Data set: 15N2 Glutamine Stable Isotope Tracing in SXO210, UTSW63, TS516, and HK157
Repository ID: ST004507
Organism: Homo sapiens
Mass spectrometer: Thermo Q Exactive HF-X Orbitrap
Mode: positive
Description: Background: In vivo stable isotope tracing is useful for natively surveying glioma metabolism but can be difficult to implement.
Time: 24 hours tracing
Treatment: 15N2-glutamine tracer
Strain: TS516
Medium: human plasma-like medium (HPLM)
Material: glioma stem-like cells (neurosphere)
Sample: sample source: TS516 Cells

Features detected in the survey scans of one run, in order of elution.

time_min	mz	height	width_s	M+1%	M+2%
9.40	252.872	3.2e4	19	-	-
9.40	262.139	2.9e4	9	-	-
9.40	337.933	2.5e4	20	-	-
9.42	136.061	2.1e5	11	-	-
9.42	290.999	1.2e5	11	-	-
9.44	471.057	3.9e4	9	-	-
9.44	304.160	3.8e4	13	-	-
9.44	232.059	3.7e4	9	-	-
9.44	306.973	3.6e4	11	-	-
9.46	253.044	4.4e5	13	-	-
9.46	275.025	1.4e5	12	-	-
9.46	273.973	3.5e4	9	-	-
9.46	311.133	2.6e4	68	-	-
9.48	269.017	4.8e5	13	8	-
9.48	198.027	2.3e5	8	-	-
9.48	236.017	7.9e4	13	-	-
9.48	220.009	5.0e4	7	-	-
9.48	122.078	4.2e4	12	-	-
9.48	331.075	3.5e4	25	-	-
9.48	156.980	3.0e4	9	-	-
9.48	122.027	2.6e4	5	-	-
9.48	289.947	2.6e4	11	-	-
9.51	178.992	3.8e5	6	-	-
9.51	314.924	4.8e4	6	-	-
9.51	232.922	4.7e4	5	-	-
9.51	276.155	3.1e4	11	-	-
9.51	298.950	3.1e4	5	-	-
9.51	201.983	2.7e4	5	-	-
9.51	336.906	2.6e4	6	-	-
9.53	171.149	4.6e5	22	-	-
9.53	97.028	4.0e5	5	-	-
9.53	194.966	2.2e5	6	-	-
9.53	200.974	1.0e5	7	-	-
9.53	103.086	7.6e4	48	-	-
9.53	216.948	7.2e4	8	-	-
9.55	757.086	9.4e4	11	-	-
9.55	616.253	5.5e4	12	-	-
9.55	291.117	4.1e4	9	-	-
9.55	779.069	2.5e4	6	-	-
9.57	293.097	4.7e5	9	-	-
